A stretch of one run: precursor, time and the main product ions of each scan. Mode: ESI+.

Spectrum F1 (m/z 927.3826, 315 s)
{"productMz": [927.3862, 925.1201, 869.3865, 868.3770, 868.3284, 867.3657, 807.3391, 747.3147, 598.3172, 567.2688, 278.0178, 219.1131, 170.1116, 100.0751], "i": [100, 7, 10, 15, 8, 12, 10, 10, 7, 8, 9, 9, 8, 6]}

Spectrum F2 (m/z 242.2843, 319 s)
{"productMz": [242.2810, 235.8821, 235.7681, 227.2056, 225.1825, 223.1975, 203.8871, 183.0199, 178.1893, 167.1035, 153.0892, 99.0792, 85.1005], "i": [100, 11, 8, 6, 7, 8, 12, 4, 5, 6, 10, 8, 16]}

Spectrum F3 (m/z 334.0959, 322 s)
{"productMz": [334.0957, 150.0618, 149.0584, 105.0322], "i": [14, 13, 100, 10]}

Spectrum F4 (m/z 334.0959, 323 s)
{"productMz": [334.0966, 150.0620, 149.0586, 105.0322], "i": [12, 15, 100, 8]}

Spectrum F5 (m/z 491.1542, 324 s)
{"productMz": [475.1062, 335.0987, 334.0962, 215.0217, 197.0117, 149.0587, 105.0313], "i": [9, 9, 100, 4, 6, 17, 6]}

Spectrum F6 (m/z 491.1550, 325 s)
{"productMz": [475.1062, 335.1000, 334.0957, 215.0230, 197.0113, 149.0589, 105.0324], "i": [9, 11, 100, 5, 5, 19, 9]}

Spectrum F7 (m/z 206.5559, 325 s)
{"productMz": [204.0523, 197.0114, 195.2484, 195.0504, 179.0013, 165.0885, 163.0230, 161.9853, 150.9833, 149.0610, 109.1004, 106.0362, 105.0322, 77.0369], "i": [9, 40, 9, 34, 65, 7, 9, 8, 9, 10, 10, 21, 100, 18]}

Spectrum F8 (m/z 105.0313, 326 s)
{"productMz": [105.0326, 95.0477, 95.0188, 93.0816, 77.0371], "i": [100, 12, 2, 1, 15]}

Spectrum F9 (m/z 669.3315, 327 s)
{"productMz": [669.3331, 391.2398, 374.2309, 373.2253, 356.2214, 355.2173, 354.0765, 353.0787, 351.0674, 338.2421, 338.1090, 337.2030, 337.1063, 149.0570], "i": [90, 18, 31, 100, 15, 26, 8, 49, 7, 8, 8, 12, 22, 9]}

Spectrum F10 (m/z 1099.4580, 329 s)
{"productMz": [1099.4589, 1096.5474, 1040.4691, 1039.4025, 980.4124, 919.4070, 799.3568, 417.2365, 337.0947, 298.9179, 175.1137, 167.0843, 165.0620, 123.0767], "i": [100, 11, 12, 11, 21, 12, 12, 27, 10, 11, 11, 11, 11, 11]}

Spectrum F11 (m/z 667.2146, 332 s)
{"productMz": [373.2278, 353.1043, 339.2475, 338.1010, 337.2506, 337.1040], "i": [5, 8, 11, 14, 7, 100]}

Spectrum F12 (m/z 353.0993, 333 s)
{"productMz": [353.0975, 351.2128, 261.2230, 234.0870, 233.0772, 227.2040, 97.0937], "i": [88, 6, 10, 7, 100, 4, 4]}

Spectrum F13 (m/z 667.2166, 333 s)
{"productMz": [373.2228, 355.2263, 353.0982, 351.2179, 339.2519, 338.1042, 337.2277, 337.1015, 233.0791, 149.0588], "i": [12, 4, 14, 4, 23, 16, 12, 100, 9, 4]}

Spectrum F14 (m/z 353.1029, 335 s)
{"productMz": [351.2058, 339.1836, 307.2072, 279.0788, 251.0708, 247.0838, 235.9515, 234.0746, 233.0782, 232.9626, 175.1512, 149.1275, 95.0835, 87.0412], "i": [6, 5, 6, 6, 6, 5, 5, 11, 100, 5, 6, 5, 6, 6]}

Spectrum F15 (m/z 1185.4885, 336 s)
{"productMz": [1185.4937, 1182.5057, 1126.4911, 1066.4374, 1006.4626, 885.3685, 763.2859, 703.3185, 645.3516, 504.5646, 209.1380, 188.0806, 111.1202, 107.0843], "i": [100, 12, 20, 10, 14, 10, 9, 9, 10, 11, 10, 12, 11, 10]}

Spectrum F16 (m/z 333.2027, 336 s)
{"productMz": [333.2015, 331.1963, 299.2568, 293.2050, 270.0928, 184.8467, 179.1392, 150.0631, 149.0588, 147.1124, 121.0277, 105.0317], "i": [20, 5, 4, 5, 5, 5, 4, 16, 100, 4, 10, 11]}

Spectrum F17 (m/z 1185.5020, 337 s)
{"productMz": [1185.4939, 1182.5546, 1181.4611, 1180.9689, 1126.5100, 1125.4856, 1005.4308, 885.4012, 720.8826, 707.3459, 349.0115, 298.2007, 233.2253, 167.0844], "i": [100, 14, 10, 11, 9, 17, 13, 10, 11, 10, 9, 10, 9, 16]}

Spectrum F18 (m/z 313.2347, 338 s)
{"productMz": [313.2385, 297.2416, 293.2088, 267.1448, 233.1853, 208.9575, 197.1923, 177.0912, 150.0577, 149.0592, 121.0628, 105.0247, 97.1022, 83.0833], "i": [50, 4, 28, 5, 5, 5, 6, 5, 8, 100, 6, 8, 6, 6]}

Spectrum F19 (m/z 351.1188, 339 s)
{"productMz": [351.1181, 349.2328, 349.1749, 349.1436, 335.2876, 329.1423, 313.2880, 286.2579, 231.1440, 215.1044, 168.0766, 165.1338, 151.0733, 91.0526], "i": [100, 6, 6, 4, 8, 4, 6, 4, 4, 4, 4, 4, 5, 4]}

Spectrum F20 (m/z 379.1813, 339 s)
{"productMz": [379.1864, 377.2366, 347.1448, 340.9907, 330.8123, 273.1080, 185.1906, 175.0175, 163.0236, 125.0975, 109.0978, 89.0580], "i": [100, 6, 4, 5, 3, 3, 3, 22, 3, 6, 4, 5]}

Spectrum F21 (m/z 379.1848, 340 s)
{"productMz": [379.1873, 373.1930, 359.2343, 321.2365, 285.1121, 264.1409, 249.0905, 239.1509, 208.9793, 196.1295, 193.0818, 193.0241, 175.0138, 141.1600], "i": [100, 4, 5, 4, 4, 4, 5, 3, 4, 5, 6, 9, 13, 4]}

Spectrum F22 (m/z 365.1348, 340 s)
{"productMz": [365.1353, 343.7693, 342.1205, 331.0594, 307.7066, 297.1508, 277.9629, 251.1244, 216.0250, 203.0237, 186.0869, 168.0633, 160.9917, 156.9994], "i": [100, 7, 7, 5, 7, 10, 7, 7, 7, 5, 6, 12, 6, 5]}

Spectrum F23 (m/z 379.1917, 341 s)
{"productMz": [379.1877, 373.1351, 363.2869, 313.2152, 263.9062, 249.0876, 239.0923, 188.0682, 176.0092, 175.0140, 173.0943, 166.0976, 122.0282, 111.0790], "i": [100, 6, 4, 6, 5, 8, 4, 6, 6, 19, 6, 4, 6, 5]}

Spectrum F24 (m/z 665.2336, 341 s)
{"productMz": [663.4208, 649.4372, 481.0391, 352.1226, 351.1188, 339.1013, 338.9539, 338.1096, 337.1040, 337.0627, 311.2464, 251.1731, 233.0754, 198.1346], "i": [10, 7, 8, 23, 100, 6, 6, 30, 69, 7, 6, 6, 7, 6]}

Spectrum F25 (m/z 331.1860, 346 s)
{"productMz": [331.1870, 313.8734, 301.8792, 283.2544, 258.2736, 245.0258, 221.0400, 211.0323, 183.0618, 176.0801, 149.0588, 125.0613, 119.0516, 93.0684], "i": [100, 8, 12, 5, 6, 5, 8, 6, 6, 6, 61, 7, 6, 5]}

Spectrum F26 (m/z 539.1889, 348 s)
{"productMz": [539.1933, 537.3379, 536.3307, 528.3370, 514.1980, 481.1060, 473.1813, 468.3720, 424.0659, 347.1100, 242.2828, 229.1197, 173.0205, 127.0645], "i": [100, 6, 13, 7, 7, 11, 7, 8, 7, 6, 8, 7, 9, 7]}

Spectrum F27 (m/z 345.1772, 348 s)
{"productMz": [345.1819, 343.2122, 329.2469, 327.0837, 314.3690, 311.2050, 235.0313, 217.1469, 198.0674, 196.8655, 164.0768, 163.0746, 135.0450, 129.0342], "i": [100, 7, 7, 9, 7, 8, 9, 7, 7, 8, 11, 12, 7, 9]}

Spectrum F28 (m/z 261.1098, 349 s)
{"productMz": [261.1080, 243.1051, 231.0252, 215.0860, 195.9670, 125.0982, 113.0446, 90.9750], "i": [100, 11, 7, 7, 8, 12, 9, 9]}

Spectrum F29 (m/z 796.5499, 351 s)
{"productMz": [796.5482, 791.6271, 740.2272, 703.4016, 688.3735, 512.3620, 497.1013, 471.2898, 445.2408, 425.0633, 337.2307, 291.1451, 187.1461, 140.9980], "i": [100, 13, 13, 12, 11, 12, 11, 10, 10, 12, 20, 10, 13, 11]}

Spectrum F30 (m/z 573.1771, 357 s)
{"productMz": [573.1741, 511.3339, 457.2781, 440.9658, 411.7873, 381.0887, 365.1356, 233.0776, 227.1293, 217.0717, 210.1148, 135.0917, 133.0841, 127.1463], "i": [100, 2, 2, 2, 2, 4, 3, 10, 2, 2, 2, 2, 3, 2]}

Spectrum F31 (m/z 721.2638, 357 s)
{"productMz": [658.1223, 599.9199, 451.2881, 399.1255, 381.4113, 381.1200, 379.1124, 377.2103, 366.1458, 365.1335, 174.1038, 163.0710, 121.0660, 89.0602], "i": [9, 7, 8, 7, 8, 14, 23, 12, 15, 100, 9, 14, 9, 9]}

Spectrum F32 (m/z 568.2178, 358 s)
{"productMz": [385.1365, 342.1043, 341.0997, 193.0864, 150.0600, 149.0579, 105.0308], "i": [5, 7, 20, 23, 8, 100, 7]}

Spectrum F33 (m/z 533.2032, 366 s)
{"productMz": [521.1476, 504.1385, 503.1404, 399.1053, 381.1056, 363.1291, 362.1273, 164.0778, 163.0746, 105.0328], "i": [7, 4, 13, 4, 4, 6, 100, 5, 17, 10]}

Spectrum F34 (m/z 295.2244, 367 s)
{"productMz": [278.2184, 277.2148, 259.2028, 249.2234, 231.2110, 165.1269, 151.1127, 147.1142, 121.0977, 99.0788, 95.0484, 83.0831, 81.0320, 79.0515], "i": [23, 100, 10, 10, 13, 7, 17, 9, 6, 7, 7, 7, 7, 6]}

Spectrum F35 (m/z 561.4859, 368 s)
{"productMz": [561.4905, 419.3935, 247.2007, 221.1306, 190.1222, 188.1028, 177.1112, 155.0958, 133.0845, 121.0635, 97.9850, 89.0578, 87.0408, 85.0989], "i": [100, 14, 14, 12, 11, 10, 13, 12, 30, 21, 10, 29, 14, 14]}

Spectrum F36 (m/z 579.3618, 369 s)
{"productMz": [577.7061, 577.3706, 571.7073, 309.1928, 232.1307, 209.1167, 188.1032, 177.1119, 146.0928, 133.0845, 124.0790, 89.0584, 87.0424, 85.0984], "i": [22, 43, 24, 21, 30, 20, 41, 47, 20, 98, 31, 100, 34, 24]}

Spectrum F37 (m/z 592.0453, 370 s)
{"productMz": [592.0524, 586.3738, 265.1678, 247.2080, 210.1187, 209.1187, 188.1050, 177.1113, 175.0981, 133.0860, 121.0623, 89.0584, 85.0990, 80.0545], "i": [40, 28, 35, 47, 26, 28, 37, 47, 26, 100, 25, 81, 35, 41]}

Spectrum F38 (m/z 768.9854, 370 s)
{"productMz": [768.9847, 767.0093, 766.5084, 758.4880, 407.2031, 365.1319, 291.2311, 247.2043, 221.1369, 177.1110, 133.0843, 117.0910, 89.0584, 87.0420], "i": [100, 64, 89, 9, 8, 8, 19, 20, 12, 15, 26, 8, 28, 8]}

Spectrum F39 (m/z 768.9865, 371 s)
{"productMz": [768.9846, 767.0114, 766.5076, 760.4667, 758.4937, 757.9909, 291.2279, 247.2047, 177.1120, 165.0894, 144.0755, 133.0842, 121.0628, 89.0580], "i": [100, 64, 58, 8, 13, 11, 9, 16, 20, 8, 8, 33, 10, 22]}

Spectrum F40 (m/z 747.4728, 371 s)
{"productMz": [747.4722, 745.4965, 744.9953, 744.4948, 738.9581, 738.4586, 291.2285, 247.2036, 221.1373, 177.1136, 133.0845, 102.0647, 89.0578, 87.0412], "i": [100, 24, 70, 64, 10, 10, 14, 19, 14, 24, 37, 8, 43, 8]}

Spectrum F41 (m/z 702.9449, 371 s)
{"productMz": [702.9456, 700.9724, 700.4654, 694.4344, 692.4603, 365.1345, 291.2295, 247.2054, 221.1360, 177.1107, 163.0739, 155.1000, 133.0855, 89.0579], "i": [100, 39, 44, 11, 11, 82, 15, 12, 11, 21, 16, 9, 34, 28]}

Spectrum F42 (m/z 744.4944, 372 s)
{"productMz": [744.4946, 738.4617, 736.9759, 736.4772, 735.9799, 291.2294, 247.2049, 177.1113, 149.0933, 133.0853, 121.0615, 89.0588, 87.0420, 85.0975], "i": [100, 11, 8, 15, 14, 20, 30, 18, 9, 34, 13, 26, 14, 8]}

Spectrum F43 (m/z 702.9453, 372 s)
{"productMz": [702.9457, 700.9717, 700.4678, 694.4366, 692.4561, 691.9551, 365.1359, 291.2301, 247.2043, 221.1372, 177.1100, 133.0845, 121.0644, 89.0580], "i": [100, 41, 53, 10, 10, 11, 22, 13, 12, 9, 13, 28, 8, 22]}

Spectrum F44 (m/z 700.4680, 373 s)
{"productMz": [700.4690, 694.9393, 694.4282, 692.4572, 691.9529, 451.2258, 291.2315, 247.2054, 221.1395, 177.1101, 144.0751, 133.0846, 89.0581, 87.0434], "i": [100, 13, 18, 26, 28, 12, 23, 32, 17, 14, 19, 56, 44, 13]}

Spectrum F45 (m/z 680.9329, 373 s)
{"productMz": [680.9327, 678.9578, 678.4556, 672.9222, 672.4179, 670.4431, 669.9470, 291.2307, 247.2063, 221.1369, 177.1099, 144.0766, 133.0841, 89.0580], "i": [100, 33, 47, 7, 16, 11, 14, 8, 8, 9, 19, 7, 36, 22]}

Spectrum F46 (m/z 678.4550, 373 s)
{"productMz": [678.4577, 672.9126, 672.4183, 670.4506, 669.9346, 343.2229, 337.1049, 291.2308, 247.2043, 177.1099, 133.0849, 121.0639, 89.0577, 87.0424], "i": [100, 16, 20, 19, 28, 12, 12, 17, 29, 35, 50, 24, 48, 13]}

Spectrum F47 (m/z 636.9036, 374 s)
{"productMz": [636.9039, 634.9268, 634.4289, 628.3916, 626.4202, 625.9101, 337.2043, 291.2306, 247.2072, 177.1110, 133.0846, 121.0637, 89.0579, 85.0998], "i": [100, 24, 48, 13, 15, 17, 12, 15, 13, 11, 28, 10, 37, 11]}

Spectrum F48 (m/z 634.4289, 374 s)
{"productMz": [634.4271, 628.8927, 628.3918, 626.9206, 626.4184, 625.9197, 337.2051, 291.2285, 247.2057, 177.1105, 147.0794, 133.0839, 121.0660, 89.0580], "i": [100, 23, 30, 13, 36, 40, 21, 11, 27, 37, 12, 69, 12, 52]}

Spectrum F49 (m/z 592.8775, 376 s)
{"productMz": [592.8816, 590.9008, 590.4026, 584.8492, 584.3735, 582.3989, 521.2894, 518.8212, 291.2292, 221.1400, 177.1108, 133.0842, 121.0644, 89.0582], "i": [100, 14, 38, 17, 37, 16, 16, 13, 17, 14, 33, 46, 21, 36]}

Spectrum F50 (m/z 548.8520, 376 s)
{"productMz": [548.8568, 546.8712, 540.3406, 538.8555, 537.8625, 407.2072, 291.2307, 247.2030, 177.1115, 165.0919, 133.0859, 127.1438, 121.0638, 89.0575], "i": [100, 32, 70, 27, 36, 27, 35, 48, 32, 27, 57, 31, 24, 44]}

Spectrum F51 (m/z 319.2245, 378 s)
{"productMz": [319.2255, 317.2086, 299.2471, 299.0515, 257.1271, 249.8715, 236.1376, 231.1338, 171.1366, 151.0968, 133.0832, 107.9690, 99.1155, 89.0579], "i": [100, 12, 2, 2, 3, 2, 4, 4, 2, 13, 4, 3, 3, 5]}

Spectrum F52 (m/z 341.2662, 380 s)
{"productMz": [341.2663, 329.6787, 323.2584, 297.8261, 284.0877, 241.0041, 219.2172, 163.0752, 159.0459, 150.9004, 129.0709, 121.1014, 105.0319, 95.0582], "i": [100, 2, 2, 1, 2, 2, 2, 12, 2, 2, 3, 2, 3, 2]}

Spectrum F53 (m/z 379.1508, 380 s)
{"productMz": [379.1502, 375.2574, 363.3140, 342.2081, 341.2088, 318.2036, 262.1164, 253.1108, 195.1210, 195.0899, 135.0554, 99.1153, 85.0991, 82.9455], "i": [100, 9, 88, 13, 25, 7, 7, 8, 27, 8, 8, 9, 14, 6]}

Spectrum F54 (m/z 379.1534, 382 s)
{"productMz": [379.1505, 364.3095, 363.3123, 342.2032, 341.2033, 335.2815, 319.2236, 303.1074, 195.1220, 169.2029, 134.0852, 133.0875, 87.0406, 85.1003], "i": [100, 17, 33, 4, 28, 7, 18, 4, 16, 5, 5, 12, 5, 10]}

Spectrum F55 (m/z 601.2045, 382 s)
{"productMz": [601.2024, 598.0090, 597.3676, 596.3951, 593.9164, 584.4318, 583.4423, 415.2600, 257.2434, 233.0807, 177.1129, 133.0844, 127.1461, 89.0564], "i": [100, 7, 5, 5, 6, 7, 25, 6, 7, 14, 9, 17, 6, 7]}

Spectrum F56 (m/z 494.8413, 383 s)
{"productMz": [486.3363, 419.2328, 395.2299, 327.2058, 289.1674, 221.1378, 210.1208, 188.1039, 177.1130, 133.0866, 117.0947, 99.1178, 89.0582, 85.0993], "i": [68, 31, 30, 51, 25, 32, 26, 29, 61, 100, 25, 39, 85, 79]}

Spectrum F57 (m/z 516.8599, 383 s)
{"productMz": [497.3867, 417.7362, 417.2422, 323.2331, 279.2045, 221.1371, 177.1119, 166.0930, 164.9166, 133.0855, 113.1344, 102.0667, 89.0583, 85.0992], "i": [25, 29, 61, 45, 32, 100, 76, 53, 29, 52, 37, 39, 45, 58]}

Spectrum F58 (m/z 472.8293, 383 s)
{"productMz": [472.8258, 464.8217, 373.2081, 371.2020, 370.7276, 307.1104, 276.1571, 251.0403, 243.1565, 210.1143, 166.0927, 133.0832, 89.0577, 87.0429], "i": [31, 38, 51, 41, 30, 29, 43, 30, 41, 31, 45, 100, 74, 36]}

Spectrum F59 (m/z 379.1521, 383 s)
{"productMz": [379.1503, 377.2352, 377.1351, 364.3175, 363.3130, 341.2034, 319.2208, 250.0635, 195.1222, 188.0700, 179.1338, 173.0511, 121.1060, 89.0592], "i": [100, 6, 6, 8, 28, 14, 9, 10, 29, 6, 5, 6, 7, 8]}

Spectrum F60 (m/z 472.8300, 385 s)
{"productMz": [464.8155, 464.3145, 462.3332, 373.2147, 301.2156, 251.0470, 243.1482, 221.1399, 177.1115, 166.0916, 155.0944, 133.0850, 89.0593, 85.0994], "i": [51, 77, 50, 93, 27, 25, 36, 49, 63, 32, 25, 70, 100, 70]}

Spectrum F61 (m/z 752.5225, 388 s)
{"productMz": [752.5232, 749.5695, 748.5535, 355.2829, 177.1124, 133.0830, 89.0585], "i": [100, 3, 2, 2, 1, 1, 2]}

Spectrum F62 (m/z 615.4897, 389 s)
{"productMz": [615.4903, 599.4632, 598.4596, 597.4565, 415.2642, 319.2243, 315.2898, 177.1109, 133.0846, 127.1458, 113.1305, 90.0596, 89.0580, 85.0996], "i": [100, 7, 39, 89, 9, 14, 15, 25, 39, 7, 6, 6, 27, 11]}

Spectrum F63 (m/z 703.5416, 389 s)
{"productMz": [703.5399, 686.5036, 685.5120, 315.2880, 184.0697, 177.1120, 134.0873, 133.0851, 127.1458, 113.1316, 111.1139, 99.1177, 89.0577, 85.0991], "i": [100, 15, 41, 7, 4, 18, 6, 47, 7, 14, 4, 3, 25, 9]}

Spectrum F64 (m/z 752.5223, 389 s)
{"productMz": [752.5211, 750.6069, 749.5699, 748.5665, 731.5478], "i": [100, 2, 2, 2, 2]}

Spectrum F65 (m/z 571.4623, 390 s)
{"productMz": [571.4619, 555.4403, 554.4354, 553.4315, 371.2249, 315.2903, 265.1650, 221.1376, 177.1108, 134.0885, 133.0846, 99.1147, 89.0583, 85.0984], "i": [77, 7, 30, 100, 13, 9, 7, 6, 17, 7, 49, 9, 27, 9]}

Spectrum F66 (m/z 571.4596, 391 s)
{"productMz": [571.4633, 555.4340, 554.4340, 553.4305, 371.2253, 315.2910, 271.2644, 265.1623, 221.1363, 177.1098, 133.0855, 99.1155, 89.0580, 85.0994], "i": [70, 8, 28, 100, 18, 9, 10, 6, 8, 13, 53, 6, 49, 14]}

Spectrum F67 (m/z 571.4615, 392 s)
{"productMz": [571.4595, 554.4330, 553.4319, 371.2291, 315.2843, 271.2653, 221.1402, 183.2115, 177.1113, 134.0879, 133.0856, 99.1149, 89.0586, 85.0994], "i": [65, 30, 100, 21, 5, 9, 5, 6, 20, 5, 43, 9, 35, 14]}

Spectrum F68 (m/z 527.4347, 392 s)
{"productMz": [527.4330, 511.4105, 510.4056, 509.4035, 327.2017, 177.1107, 134.0885, 133.0855, 127.1466, 113.1308, 99.1152, 89.0587, 85.0989], "i": [36, 5, 26, 100, 20, 12, 7, 33, 4, 5, 5, 22, 9]}

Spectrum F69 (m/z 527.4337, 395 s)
{"productMz": [527.4329, 511.4048, 510.4090, 509.4056, 327.2015, 315.2880, 271.2591, 221.1339, 177.1117, 133.0848, 127.1477, 113.1311, 89.0587, 85.0997], "i": [44, 5, 42, 100, 24, 8, 5, 4, 24, 35, 4, 6, 34, 6]}

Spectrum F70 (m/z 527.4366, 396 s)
{"productMz": [527.4368, 511.4073, 510.4071, 509.4042, 328.2028, 327.2030, 315.2879, 221.1390, 177.1110, 133.0838, 113.1336, 99.1136, 89.0584, 85.1000], "i": [44, 6, 33, 100, 4, 16, 7, 8, 22, 34, 5, 5, 50, 14]}

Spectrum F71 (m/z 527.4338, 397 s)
{"productMz": [527.4354, 511.4116, 510.4076, 509.4066, 328.2035, 327.2010, 315.2868, 177.1104, 133.0837, 127.1461, 113.1301, 89.0587, 85.0991], "i": [41, 5, 26, 100, 9, 17, 5, 16, 27, 5, 6, 23, 6]}

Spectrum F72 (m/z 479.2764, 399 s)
{"productMz": [479.2768, 477.3185, 465.3776, 423.2077, 405.1996, 349.1388, 283.1761, 219.0036, 191.0092, 177.1098, 137.0005, 133.0842, 89.0585, 85.0985], "i": [26, 8, 100, 8, 23, 17, 26, 47, 14, 20, 20, 28, 16, 9]}

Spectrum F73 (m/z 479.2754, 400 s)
{"productMz": [479.2778, 477.3120, 465.3792, 423.2160, 406.2128, 405.2085, 349.1455, 283.1732, 219.0019, 191.0101, 177.1072, 136.9987, 133.0868, 89.0587], "i": [15, 7, 100, 8, 9, 12, 9, 18, 36, 15, 20, 19, 16, 30]}

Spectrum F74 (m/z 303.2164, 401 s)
{"productMz": [202.1503, 201.1477, 146.0878, 145.0849, 90.0252, 89.0220], "i": [5, 20, 9, 100, 7, 89]}

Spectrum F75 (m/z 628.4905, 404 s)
{"productMz": [628.4984, 611.4681, 327.2037, 326.2016, 325.1978, 133.0842, 85.0995], "i": [33, 11, 5, 25, 100, 17, 5]}

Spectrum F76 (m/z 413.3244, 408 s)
{"productMz": [413.3231, 411.3098, 411.2400, 396.3752, 395.3669, 395.3311, 292.9373, 202.1090, 187.1460, 161.1335, 159.1145, 138.9087, 133.1029, 111.1202], "i": [100, 3, 3, 3, 8, 3, 3, 3, 3, 4, 3, 3, 4, 4]}

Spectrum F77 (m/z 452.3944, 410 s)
{"productMz": [436.3681, 435.3719, 415.3300, 261.2159, 259.1915, 239.1512, 229.1577, 221.1375, 187.1431, 177.0443, 133.0844, 100.1177, 89.0613, 85.1014], "i": [40, 100, 8, 8, 12, 20, 9, 11, 8, 9, 22, 10, 12, 9]}

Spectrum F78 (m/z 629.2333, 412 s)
{"productMz": [629.2350, 613.5178, 612.4724, 611.4946, 590.4653, 507.2141, 485.3480, 415.2481, 413.3834, 340.1622, 325.1970, 168.0944, 133.0830, 83.0831], "i": [100, 14, 19, 19, 7, 10, 8, 9, 12, 7, 9, 9, 12, 8]}

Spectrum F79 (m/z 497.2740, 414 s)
{"productMz": [497.2698, 481.4091, 480.4020, 479.3926, 443.3153, 441.2075, 395.2136, 327.1496, 283.1759, 275.2810, 221.0979, 133.0822, 133.0278, 89.0586], "i": [100, 10, 16, 53, 5, 5, 5, 4, 24, 4, 4, 7, 4, 5]}

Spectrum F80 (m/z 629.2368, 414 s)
{"productMz": [629.2334, 612.4666, 591.3893, 507.1992, 465.3289, 445.3684, 428.3649, 415.2569, 409.1311, 274.3323, 261.1074, 175.0495, 133.0830, 129.0681], "i": [100, 11, 11, 15, 9, 9, 16, 9, 13, 9, 10, 12, 14, 17]}

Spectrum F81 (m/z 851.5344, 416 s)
{"productMz": [851.5385, 848.4470, 847.5702, 846.5725, 808.0037, 805.5281, 747.4827, 639.0973, 603.2516, 589.2605, 297.2013, 275.2558, 203.1275, 97.0678], "i": [100, 8, 9, 7, 8, 17, 9, 9, 7, 8, 8, 7, 7, 11]}

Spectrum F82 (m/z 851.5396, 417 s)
{"productMz": [851.5331, 848.5984, 847.6105, 808.0059, 805.5366, 516.3290, 339.2050, 288.8520, 271.1507, 201.0517, 184.0708, 178.9122, 137.0971, 124.0839], "i": [100, 17, 13, 9, 25, 8, 10, 10, 8, 10, 8, 10, 10, 10]}

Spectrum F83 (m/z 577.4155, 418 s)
{"productMz": [577.4122, 575.4083, 575.3620, 575.2019, 561.2973, 516.9037, 508.9531, 398.3530, 397.3428, 353.6965, 299.3000, 227.1696, 205.1095, 173.1282], "i": [14, 22, 12, 10, 8, 9, 8, 38, 100, 15, 8, 10, 10, 8]}

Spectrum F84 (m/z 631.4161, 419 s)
{"productMz": [631.4146, 629.5141, 629.3909, 629.2345, 628.5042, 614.4667, 507.1940, 409.1257, 385.1752, 281.8040, 261.1085, 238.1539, 131.0341, 105.0217], "i": [70, 17, 14, 100, 18, 9, 12, 20, 10, 9, 29, 8, 8, 11]}

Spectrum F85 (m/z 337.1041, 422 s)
{"productMz": [337.1052, 335.3140, 335.2459, 335.1617, 317.1801, 293.1244, 230.1411, 230.1149, 229.2070, 213.1677, 158.9889, 153.0689, 95.0828, 79.0514], "i": [100, 4, 18, 13, 4, 6, 5, 6, 4, 4, 6, 3, 5, 5]}

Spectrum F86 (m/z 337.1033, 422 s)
{"productMz": [337.1056, 319.2435, 317.3809, 290.9482, 221.1827, 164.1504, 89.0557, 80.9500], "i": [100, 9, 6, 11, 14, 6, 9, 9]}

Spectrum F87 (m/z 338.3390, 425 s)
{"productMz": [338.3438, 336.2903, 321.3082, 274.1058, 268.2990, 245.2339, 235.1341, 173.1248, 158.9889, 149.1361, 143.1241, 128.1057, 109.0983, 83.0846], "i": [100, 16, 24, 29, 12, 12, 12, 17, 12, 19, 14, 11, 20, 40]}

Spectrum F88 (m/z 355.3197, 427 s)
{"productMz": [353.2695, 339.3440, 338.3398, 332.3032, 331.3014, 321.3095, 313.2871, 310.3140, 245.2277, 221.2328, 142.1188, 131.0889, 111.1153, 77.0050], "i": [12, 30, 100, 25, 55, 12, 18, 13, 13, 13, 11, 15, 14, 13]}

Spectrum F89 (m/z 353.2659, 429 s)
{"productMz": [353.2682, 351.2608, 335.2753, 333.2687, 331.3014, 313.7101, 313.2877, 312.7307, 295.2811, 197.1260, 151.1018, 131.0883, 117.0692, 97.0305], "i": [100, 7, 5, 6, 28, 7, 15, 8, 5, 5, 5, 7, 5, 7]}

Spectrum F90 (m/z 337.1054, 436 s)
{"productMz": [337.1052, 335.2297, 335.1646, 319.2281, 239.2317, 151.0984, 149.1290, 123.1137, 107.0569, 97.0961], "i": [100, 4, 6, 5, 5, 5, 9, 5, 10, 7]}

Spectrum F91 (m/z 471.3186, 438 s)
{"productMz": [469.3632, 469.3258, 469.2848, 410.3224, 314.2836, 313.1540, 239.1129, 175.1442, 169.0690, 161.0987, 159.1166, 143.1013, 109.0685, 87.0412], "i": [59, 86, 65, 49, 49, 61, 47, 100, 63, 47, 61, 53, 53, 53]}

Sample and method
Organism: Homo sapiens
Instrument: maXis impact HD
Sample: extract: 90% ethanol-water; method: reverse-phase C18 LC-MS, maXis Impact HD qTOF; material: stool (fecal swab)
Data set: American Gut Phase 1 - Metabolomics
MassIVE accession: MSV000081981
